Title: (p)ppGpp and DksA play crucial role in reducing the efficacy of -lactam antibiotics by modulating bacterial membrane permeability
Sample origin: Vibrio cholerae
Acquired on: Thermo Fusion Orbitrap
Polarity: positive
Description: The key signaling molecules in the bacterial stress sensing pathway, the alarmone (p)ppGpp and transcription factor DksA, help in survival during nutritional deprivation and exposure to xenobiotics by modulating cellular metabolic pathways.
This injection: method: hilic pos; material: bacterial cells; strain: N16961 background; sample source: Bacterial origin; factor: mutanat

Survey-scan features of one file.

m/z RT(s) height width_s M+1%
801.9312 444 4.3e4 7 -
270.9776 444 3.7e4 14 -
486.9766 444 3.5e4 7 -
516.9672 444 3.5e4 10 -
492.9600 444 3.0e4 7 -
974.9252 444 2.3e4 10 -
579.9288 444 2.2e4 7 -
652.9202 446 5.7e4 10 -
599.9379 446 5.5e4 10 -
558.9365 446 5.5e4 10 -
352.9598 446 5.4e4 16 -
434.9630 446 5.2e4 9 -
734.9226 446 5.1e4 9 -
645.9361 446 5.1e4 10 -
693.9215 446 5.0e4 10 -
505.9546 446 5.0e4 10 -
882.9548 446 4.8e4 10 -
129.9569 446 4.0e4 16 -
481.9301 446 2.7e4 12 -
333.9555 446 2.7e4 14 -
620.8883 446 2.7e4 10 -
611.9184 446 2.6e4 10 -
105.0061 446 2.5e4 12 -
130.9578 446 2.2e4 14 -
80.9480 447 5.1e4 19 -
382.9494 447 4.6e4 7 -
226.9046 449 4.9e4 7 -
146.9256 449 3.3e4 11 -
226.9306 449 2.2e4 5 -
262.9815 449 2.1e4 7 -
438.8591 449 2.1e4 5 -
273.1672 449 2.0e4 9 -
186.9121 449 1.9e4 7 -
258.9358 449 1.8e4 7 -
284.8891 449 1.8e4 9 -
82.9450 449 1.4e4 7 -
290.8843 451 5.7e4 7 -
308.8504 451 5.1e4 7 -
112.0870 451 2.1e4 7 -
180.9784 451 2.0e4 7 -
282.8970 451 1.6e4 9 -
218.9174 451 1.6e4 11 -
310.8475 451 1.5e4 7 -
348.8428 451 1.3e4 5 -
392.8327 451 1.3e4 7 -
372.8301 451 1.3e4 7 -
348.8688 451 1.2e4 11 -
268.9023 451 1.1e4 5 -
312.8921 451 9.0e3 7 -
313.1987 451 5.6e3 14 -
242.9045 451 5.1e3 23 -
266.8657 453 4.2e4 12 -
242.8786 453 3.3e4 9 -
324.8244 453 2.5e4 12 -
180.9040 453 2.2e4 30 -
186.1601 453 1.8e4 32 -
202.8860 453 1.7e4 11 -
306.8582 453 1.5e4 9 -
350.8481 453 1.4e4 7 -
300.8373 453 1.4e4 11 -
470.8072 453 1.2e4 7 -
244.8758 453 1.2e4 9 -
364.8169 453 9.7e3 12 -
430.7887 453 9.4e3 7 -
408.8068 453 7.4e3 11 -
384.7802 453 6.8e3 12 -
262.8418 453 6.7e3 14 -
286.8685 453 6.5e3 7 -
158.0965 453 6.0e3 27 -
512.8050 453 4.7e3 9 -
200.8939 454 2.7e4 23 -
258.8525 454 2.4e4 16 -
394.2895 454 1.7e4 138 -
326.8217 454 1.3e4 11 -
218.8600 454 1.2e4 32 -
260.8447 454 1.2e4 12 -
278.8159 454 1.0e4 27 -
382.7828 454 9.6e3 11 -
260.8499 454 9.0e3 16 -
336.7745 454 7.6e3 14 -
318.8034 454 7.1e3 7 -
424.7806 454 6.8e3 11 -
340.8558 454 6.7e3 11 -
654.7458 454 5.2e3 9 -
276.8187 456 1.4e4 27 -
300.8631 456 9.8e3 18 44
234.8913 456 8.6e3 32 -
216.1707 456 8.1e3 35 -
366.8220 456 8.1e3 19 -
334.7774 456 7.2e3 21 -
322.8322 456 6.3e3 21 -
298.8710 456 5.9e3 23 -
460.7572 456 4.6e3 14 -
162.8995 458 2.3e4 46 -
340.7984 458 1.8e4 25 -
316.8112 458 1.5e4 16 -
358.9800 458 1.4e4 115 -
376.2596 458 1.1e4 142 -
83.0605 458 8.9e3 44 -
98.9190 458 8.0e3 43 -
380.7909 458 6.5e3 14 -
302.8425 458 6.3e3 27 -
289.1412 458 6.3e3 60 -
86.0602 458 5.6e3 23 -
382.7960 458 5.2e3 28 -
318.8164 458 5.2e3 44 -
136.0618 460 4.3e4 92 -
131.1180 460 3.1e4 62 -
96.9219 460 2.2e4 43 -
113.1074 460 2.1e4 676 -
282.8397 460 2.0e4 30 -
274.8265 460 1.7e4 44 -
334.7825 460 8.4e3 25 -
238.8626 460 7.8e3 18 -
342.7959 460 7.7e3 19 -
356.8296 460 6.6e3 16 -
400.7542 460 5.7e3 18 -
512.7080 460 5.6e3 35 -
284.8378 460 5.5e3 32 -
602.7118 460 5.2e3 23 -
352.7485 461 9.4e3 28 -
254.8365 461 9.2e3 34 -
297.0583 461 8.3e3 50 -
398.7568 461 8.1e3 16 -
564.7553 461 6.5e3 34 -
247.1653 461 6.2e3 21 -
306.2428 461 5.8e3 35 -
476.7312 461 4.4e3 18 -
137.0459 461 4.2e3 27 -
320.3160 461 4.2e3 9 -
158.9220 463 1.2e4 58 -
332.7851 463 1.1e4 27 -
294.7899 463 1.0e4 48 -
276.8239 463 7.9e3 37 -
152.8883 463 7.8e3 67 -
348.0705 463 7.5e3 43 -
350.7566 463 7.0e3 53 -
380.8167 463 4.6e3 19 -
402.7986 463 4.5e3 18 -
84.0809 463 4.2e3 21 -
216.8679 465 1.7e4 117 -
432.2383 465 1.3e4 89 44
368.7224 465 1.3e4 46 -
356.7722 465 1.2e4 53 -
127.1231 465 1.2e4 44 -
138.9384 465 9.7e3 48 -
399.1446 465 6.0e3 11 -
270.8027 465 5.7e3 19 -
372.8036 465 5.3e3 34 -
195.1218 465 5.3e3 35 -
144.1496 465 5.2e3 128 -
392.7412 465 5.1e3 19 -
550.6640 465 5.1e3 50 -
538.7319 465 5.1e3 16 -
392.7490 465 5.0e3 69 -
552.6611 465 4.8e3 27 -
418.7726 465 4.8e3 44 -
450.7076 465 4.2e3 18 -
440.7547 465 4.2e3 14 -
316.8370 467 8.2e3 39 -
414.7308 467 6.9e3 21 -
328.7692 467 6.4e3 58 -
390.7695 467 5.9e3 53 -
576.6876 467 5.1e3 34 -
466.1406 467 4.4e3 25 -
247.0938 467 4.3e3 14 -
252.8575 467 4.1e3 34 -
122.0813 469 4.8e4 39 -
263.2492 469 7.2e3 32 -
350.7512 469 7.1e3 43 -
210.8469 469 6.5e3 48 -
580.7295 469 5.6e3 44 -
354.7459 469 5.0e3 12 -
416.7282 469 4.8e3 48 -
536.6875 469 4.6e3 21 -
452.7048 469 4.3e3 16 -
540.7292 469 4.2e3 30 -
74.0966 470 3.2e4 603 -
196.8779 470 2.3e4 97 -
215.2230 470 1.7e4 131 -
273.2286 470 1.2e4 12 -
270.8105 470 9.9e3 73 -
141.1387 470 8.2e3 11 -
284.7795 470 7.8e3 50 -
134.0813 470 5.0e3 44 -
502.7550 470 4.7e3 43 -
129.1023 470 4.4e3 14 -
331.0450 470 4.4e3 50 -
300.8117 470 4.4e3 71 -
144.1384 470 4.3e3 18 -
578.6851 470 4.2e3 35 -
111.0554 472 1.1e4 83 -
200.1282 472 4.6e3 18 -
262.9780 472 4.3e3 115 -
353.2224 472 4.2e3 18 -
506.6349 472 4.2e3 19 -
292.7926 474 1.4e4 51 -
366.7250 474 9.5e3 57 -
227.1754 474 8.5e3 214 -
334.7903 474 6.5e3 181 -
